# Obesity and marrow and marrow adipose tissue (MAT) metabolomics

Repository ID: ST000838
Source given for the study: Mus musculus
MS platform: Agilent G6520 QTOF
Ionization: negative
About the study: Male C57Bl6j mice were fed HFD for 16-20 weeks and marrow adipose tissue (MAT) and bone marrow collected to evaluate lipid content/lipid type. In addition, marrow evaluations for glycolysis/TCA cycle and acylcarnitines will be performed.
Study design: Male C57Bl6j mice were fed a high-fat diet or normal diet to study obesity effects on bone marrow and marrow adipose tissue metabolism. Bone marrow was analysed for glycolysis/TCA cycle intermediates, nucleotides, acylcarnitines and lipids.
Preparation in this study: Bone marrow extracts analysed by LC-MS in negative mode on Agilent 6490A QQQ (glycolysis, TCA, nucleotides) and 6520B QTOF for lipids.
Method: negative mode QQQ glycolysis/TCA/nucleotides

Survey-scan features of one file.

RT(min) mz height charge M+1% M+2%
13.88 665.336 1.1e3 - - -
13.88 333.111 9.7e2 - - -
13.90 235.923 1.6e3 - - -
13.90 518.281 9.2e2 - - -
13.90 358.158 8.7e2 - - -
13.90 401.197 7.8e2 - - -
13.92 446.240 1.3e3 - - -
13.92 514.292 1.1e3 - - -
13.92 474.251 1.0e3 - - -
13.92 671.337 1.0e3 - - -
13.93 530.306 1.3e3 - - -
13.93 299.823 8.5e2 - - -
13.93 214.919 8.3e2 - - -
13.93 605.346 7.7e2 - - -
13.95 198.956 1.4e3 - - -
13.96 462.266 1.3e3 - - -
13.96 673.344 1.1e3 - - -
13.96 421.221 9.3e2 - - -
13.96 290.072 9.1e2 - - -
13.96 291.096 8.8e2 - - -
13.96 404.996 8.2e2 - - -
13.96 297.033 7.9e2 - - -
13.98 389.125 1.7e3 - - -
13.98 444.239 1.6e3 - - -
13.98 201.804 9.0e2 - - -
13.98 260.920 8.6e2 - - -
14.00 196.903 8.5e2 - - -
14.00 230.988 8.1e2 - - -
14.00 681.353 7.9e2 - - -
14.01 330.977 1.2e3 - - -
14.01 236.922 1.1e3 - - -
14.01 431.180 1.1e3 - - -
14.01 458.225 1.1e3 - - -
14.01 119.017 9.5e2 - - -
14.01 155.948 8.3e2 - - -
14.03 172.841 8.4e2 - - -
14.03 417.182 8.1e2 - - -
14.03 275.108 8.0e2 - - -
14.03 391.127 7.8e2 - - -
14.05 255.824 1.7e3 - - -
14.05 699.358 9.3e2 - - -
14.06 293.891 1.1e3 - - -
14.06 605.344 7.9e2 - - -
14.08 621.323 1.6e3 - - -
14.08 195.035 1.4e3 - - -
14.08 449.293 8.1e2 - - -
14.10 348.880 1.2e3 - - -
14.11 419.216 1.2e3 - - -
14.11 673.352 1.0e3 - - -
14.11 404.999 9.5e2 - - -
14.11 664.339 9.2e2 - - -
14.11 289.092 8.5e2 - - -
14.13 360.145 1.1e3 - - -
14.15 460.233 1.2e3 - - -
14.15 442.870 8.7e2 - - -
14.16 270.906 1.4e3 - - -
14.16 543.293 1.0e3 - - -
14.16 485.269 8.7e2 - - -
14.16 500.263 8.1e2 - - -
14.18 212.932 1.7e3 - - -
14.18 328.018 9.5e2 - - -
14.20 257.822 1.5e3 - - -
14.20 155.949 7.9e2 - - -
14.21 637.336 9.8e2 - - -
14.21 291.101 8.3e2 - - -
14.23 253.019 1.4e3 - - -
14.23 527.281 1.4e3 1 51 -
14.23 313.911 1.1e3 - - -
14.23 155.867 9.3e2 - - -
14.23 636.358 8.1e2 - - -
14.25 318.068 9.2e2 - - -
14.25 230.988 8.6e2 - - -
14.25 289.096 8.3e2 - - -
14.26 530.316 1.3e3 - - -
14.26 431.189 8.8e2 - - -
14.26 290.072 8.7e2 - - -
14.28 502.262 1.8e3 - - -
14.28 365.891 1.4e3 - - -
14.28 474.248 1.2e3 - - -
14.28 543.285 1.1e3 - - -
14.28 209.066 1.0e3 - - -
14.28 447.270 8.6e2 - - -
14.28 195.906 8.0e2 - - -
14.30 504.280 1.2e3 - - -
14.30 532.310 8.7e2 - - -
14.31 605.350 8.6e2 - - -
14.33 174.841 8.8e2 - - -
14.33 196.994 8.1e2 - - -
14.35 177.042 1.0e3 - - -
14.35 319.095 8.2e2 - - -
14.36 326.028 1.4e3 - - -
14.36 153.871 1.0e3 - - -
14.38 348.877 1.5e3 - - -
14.38 253.019 1.5e3 - - -
14.38 671.339 1.2e3 - - -
14.38 514.290 1.1e3 - - -
14.38 491.276 9.6e2 - - -
14.38 755.380 8.3e2 - - -
14.38 358.162 8.0e2 - - -
14.40 337.905 1.1e3 - - -
14.40 294.891 1.1e3 - - -
14.40 374.148 9.1e2 - - -
14.40 500.270 9.1e2 - - -
14.40 175.955 7.8e2 - - -
14.41 530.308 1.4e3 - - -
14.43 473.269 1.5e3 - - -
14.43 504.287 1.4e3 - - -
14.43 699.355 1.2e3 - - -
14.43 332.919 8.6e2 - - -
14.43 332.121 8.0e2 - - -
14.43 275.108 7.9e2 - - -
14.45 545.294 1.1e3 - - -
14.45 367.887 9.0e2 - - -
14.46 172.842 9.1e2 - - -
14.48 421.227 1.0e3 - - -
14.48 459.307 8.2e2 - - -
14.48 330.086 8.2e2 - - -
14.50 317.096 1.8e3 - - -
14.50 621.326 1.6e3 1 36 -
14.50 530.314 1.3e3 - - -
14.50 516.282 1.2e3 - - -
14.50 460.238 1.1e3 - - -
14.50 449.289 8.7e2 - - -
14.50 458.224 8.4e2 - - -
14.50 193.057 7.7e2 - - -
14.53 289.091 9.5e2 - - -
14.53 306.062 8.0e2 - - -
14.55 214.917 8.3e2 - - -
14.55 297.031 8.0e2 - - -
14.56 330.923 1.7e3 1 29 -
14.56 180.992 1.1e3 - - -
14.56 500.256 7.8e2 - - -
14.58 270.904 1.7e3 - - -
14.59 531.296 1.6e3 - - -
14.59 372.138 1.0e3 - - -
14.59 318.071 9.5e2 - - -
14.61 248.049 1.5e3 - - -
14.61 514.287 9.2e2 - - -
14.64 272.892 1.1e3 - - -
14.64 340.040 8.1e2 - - -
14.66 211.933 1.8e3 - - -
14.66 313.909 1.3e3 - - -
14.66 473.260 1.2e3 - - -
14.68 544.301 9.2e2 - - -
14.68 418.230 8.3e2 - - -
14.69 314.909 1.8e3 - - -
14.69 257.927 1.3e3 - - -
14.69 445.237 1.2e3 - - -
14.71 360.147 9.0e2 - - -
14.71 180.991 8.2e2 - - -
14.71 541.297 7.8e2 - - -
14.73 446.236 1.3e3 - - -
14.73 155.867 8.9e2 - - -
14.74 471.261 1.4e3 - - -
14.74 330.977 9.7e2 - - -
14.74 259.821 8.7e2 - - -
14.74 330.083 8.0e2 - - -
14.76 177.038 8.8e2 - - -
14.78 333.111 8.0e2 - - -
14.78 358.160 7.8e2 - - -
14.79 299.819 8.1e2 - - -
14.81 504.284 1.3e3 - - -
14.83 500.265 8.4e2 - - -
14.84 270.909 1.3e3 - - -
14.84 543.293 1.0e3 - - -
14.84 196.907 8.4e2 - - -
14.86 276.934 9.8e2 - - -
14.88 490.281 1.5e3 - - -
14.88 119.020 1.1e3 - - -
14.88 545.296 9.3e2 - - -
14.88 442.872 8.5e2 - - -
14.88 617.353 7.8e2 - - -
14.89 132.870 1.4e3 - - -
14.89 528.286 1.0e3 - - -
14.89 605.349 9.5e2 - - -
14.93 236.922 9.2e2 - - -
14.94 637.346 1.1e3 - - -
14.96 259.818 8.3e2 - - -
14.96 546.311 7.9e2 - - -
14.98 502.260 1.7e3 - - -
14.98 401.202 9.1e2 - - -
14.98 275.111 8.5e2 - - -
14.98 174.840 8.5e2 - - -
14.98 390.254 8.4e2 - - -
14.99 367.891 8.7e2 - - -
15.01 360.143 1.1e3 - - -
15.01 499.279 1.1e3 - - -
15.01 330.089 8.1e2 - - -
15.03 458.227 1.2e3 - - -
15.04 195.034 9.9e2 - - -
15.06 699.359 9.6e2 - - -
15.06 135.896 8.2e2 - - -
15.09 519.276 9.3e2 - - -
15.11 532.307 9.3e2 - - -
15.14 500.260 8.9e2 - - -
15.16 257.930 1.6e3 - - -
15.16 661.376 1.1e3 - - -
15.16 177.040 1.0e3 - - -
15.16 196.998 9.2e2 - - -
15.18 460.234 1.0e3 - - -
15.18 272.890 1.0e3 - - -
15.18 445.237 1.0e3 - - -
15.18 155.867 1.0e3 - - -
15.18 664.346 1.0e3 - - -
15.18 518.279 9.9e2 - - -
15.18 404.997 9.5e2 - - -
15.18 391.128 9.3e2 - - -
15.19 276.936 8.4e2 - - -
15.21 348.878 1.6e3 1 18 -
15.22 352.860 1.0e3 - - -
15.22 514.296 9.7e2 - - -
15.24 459.307 8.4e2 - - -
15.24 397.868 8.3e2 - - -
15.26 272.890 1.2e3 - - -
15.26 367.072 1.1e3 - - -
15.26 380.981 8.1e2 - - -
15.27 531.296 1.5e3 - - -
15.27 446.240 1.4e3 - - -
15.27 233.062 9.6e2 - - -
15.27 172.842 8.2e2 - - -
15.29 253.021 1.4e3 - - -
15.31 491.271 1.1e3 - - -
15.31 447.267 1.1e3 - - -
15.31 238.982 8.2e2 - - -
15.32 119.022 1.0e3 - - -
15.32 477.273 9.0e2 - - -
15.36 637.341 1.4e3 - - -
15.37 288.070 1.7e3 - - -
15.37 289.098 1.1e3 - - -
15.37 485.270 1.1e3 - - -
15.37 276.932 8.5e2 - - -
15.39 294.893 1.2e3 - - -
15.39 310.105 8.3e2 - - -
15.41 390.132 1.4e3 - - -
15.41 367.066 1.2e3 - - -
15.41 491.275 1.1e3 - - -
15.41 233.062 1.0e3 - - -
15.41 348.094 8.9e2 - - -
15.41 208.073 7.8e2 - - -
15.41 636.359 7.8e2 - - -
15.42 545.300 1.0e3 - - -
15.42 374.147 8.8e2 - - -
15.42 275.111 8.3e2 - - -
15.44 673.351 1.2e3 - - -
15.44 332.918 1.2e3 - - -
15.44 423.095 8.3e2 - - -
15.44 291.102 8.1e2 - - -
15.46 471.260 1.2e3 - - -
15.46 527.276 1.1e3 - - -
15.46 201.803 9.6e2 - - -
15.46 260.920 9.4e2 - - -
15.46 174.060 8.9e2 - - -
15.46 338.973 8.2e2 - - -
15.47 699.353 1.0e3 - - -
15.47 333.114 9.7e2 - - -
15.47 500.262 8.0e2 - - -
15.49 473.267 1.5e3 - - -
15.49 543.299 1.1e3 - - -
15.51 270.937 1.0e3 - - -
15.51 422.111 8.5e2 - - -
15.52 416.271 1.1e3 - - -
15.52 415.180 8.4e2 - - -
15.54 445.238 1.3e3 - - -
15.54 358.159 8.5e2 - - -
15.56 288.069 1.3e3 - - -
15.56 367.068 1.2e3 - - -
15.56 579.330 9.8e2 - - -
15.56 230.988 9.0e2 - - -
15.56 368.887 9.0e2 - - -
15.57 663.348 1.6e3 - - -
15.57 460.237 1.4e3 - - -
15.59 293.893 1.4e3 - - -
15.59 417.188 1.1e3 - - -
15.59 699.366 9.4e2 - - -
15.59 431.190 8.5e2 - - -
15.59 528.294 7.9e2 - - -
15.61 474.253 1.3e3 - - -
15.61 637.349 1.2e3 - - -
15.61 543.290 1.1e3 - - -
15.61 367.889 8.7e2 - - -
15.62 326.024 1.7e3 - - -
15.62 317.097 1.6e3 - - -
15.62 544.303 9.1e2 - - -
15.64 458.226 1.2e3 - - -
15.64 260.924 9.5e2 - - -
15.64 214.917 9.5e2 - - -
15.64 511.284 8.6e2 - - -
15.66 403.188 1.0e3 - - -
15.66 440.877 1.0e3 - - -
15.66 665.341 8.1e2 - - -
15.66 225.046 8.0e2 - - -
15.67 516.292 1.3e3 - - -
15.67 729.361 1.0e3 - - -
15.67 346.100 8.5e2 - - -
15.69 471.264 1.1e3 - - -
15.69 250.041 1.0e3 - - -
15.69 221.843 9.9e2 - - -
15.69 196.996 9.3e2 - - -
15.69 259.819 8.5e2 - - -
15.69 196.903 8.4e2 - - -
15.69 432.266 8.1e2 - - -
15.69 297.034 8.0e2 - - -
15.71 276.052 1.7e3 - - -
15.71 235.924 1.3e3 - - -
15.71 545.295 1.2e3 - - -
15.71 209.064 9.6e2 - - -
15.72 270.936 1.0e3 - - -
15.72 500.262 9.1e2 - - -
15.74 434.293 9.7e2 - - -
15.74 289.094 8.9e2 - - -
15.76 119.019 1.1e3 - - -
15.76 209.065 9.3e2 - - -
15.76 664.340 8.7e2 - - -
15.77 446.238 1.4e3 - - -
15.77 238.980 1.1e3 - - -
15.77 328.020 8.6e2 - - -
15.77 605.352 7.9e2 - - -
15.77 330.090 7.8e2 - - -
15.79 356.998 9.6e2 - - -
15.81 516.284 1.3e3 - - -
15.81 514.294 1.1e3 - - -
15.81 401.203 8.8e2 - - -
15.81 367.885 8.3e2 - - -
15.84 519.280 9.8e2 - - -
15.86 531.300 1.6e3 - - -
15.86 446.246 1.2e3 - - -
15.86 253.012 1.2e3 - - -
15.86 284.270 1.2e3 - - -
15.86 335.908 1.2e3 - - -
15.86 310.106 1.1e3 - - -
15.86 418.232 1.1e3 - - -
15.87 325.176 1.3e3 - - -
15.87 417.189 9.3e2 - - -
15.89 431.189 1.0e3 - - -
15.89 221.846 1.0e3 - - -
15.89 543.300 8.6e2 - - -
15.90 196.906 8.5e2 - - -
15.92 474.246 1.3e3 - - -
15.92 528.287 8.8e2 - - -
15.92 591.327 7.8e2 - - -
15.94 445.242 1.1e3 - - -
15.94 195.034 1.0e3 - - -
15.94 360.145 1.0e3 - - -
15.94 403.189 9.3e2 - - -
15.94 459.304 8.0e2 - - -
15.95 532.312 1.1e3 - - -
15.97 419.217 1.4e3 - - -
15.97 119.017 1.3e3 - - -
15.97 289.097 1.1e3 - - -
15.97 471.265 1.1e3 - - -
15.97 201.803 9.0e2 - - -
15.99 475.273 8.7e2 - - -
16.00 709.354 8.3e2 - - -
16.00 565.274 7.7e2 - - -
16.02 270.900 1.6e3 - - -
16.02 637.347 1.2e3 1 54 -
16.02 375.179 8.3e2 - - -
16.04 464.269 9.1e2 - - -
16.04 543.292 9.1e2 - - -
16.04 333.108 8.5e2 - - -
16.04 390.250 7.8e2 - - -
16.05 530.315 1.6e3 - - -
16.05 346.096 1.1e3 - - -
16.05 442.871 1.1e3 1 36 -
16.07 212.934 1.5e3 - - -
16.07 319.093 7.8e2 - - -
16.07 225.047 7.7e2 - - -
16.09 473.271 1.5e3 - - -
16.09 261.057 1.3e3 - - -
16.10 325.171 1.8e3 - - -
16.10 195.037 9.8e2 - - -
16.12 330.924 1.7e3 - - -
16.12 499.282 1.4e3 - - -
16.12 367.066 1.1e3 - - -
16.12 272.889 1.0e3 - - -
16.12 546.315 9.2e2 - - -
16.12 401.200 9.1e2 - - -
16.14 335.906 1.5e3 - - -
16.14 169.835 7.9e2 - - -
16.14 380.977 7.7e2 - - -
16.15 348.878 1.6e3 - - -
16.15 445.236 1.2e3 - - -
16.15 519.281 9.7e2 - - -
16.15 664.336 9.3e2 - - -
16.15 475.284 8.5e2 - - -
16.17 293.893 1.6e3 - - -
16.17 195.034 9.0e2 - - -
16.17 333.121 8.7e2 - - -
16.17 357.000 8.4e2 - - -
16.17 346.098 8.1e2 - - -
16.19 251.061 9.5e2 - - -
16.19 621.325 9.2e2 - - -
16.20 518.285 8.5e2 - - -
16.22 248.046 1.4e3 - - -
16.22 473.264 1.3e3 - - -
16.22 119.020 1.3e3 - - -
16.22 516.286 1.2e3 - - -
16.22 485.266 1.1e3 - - -
16.22 318.071 9.7e2 - - -
16.24 212.934 1.3e3 - - -
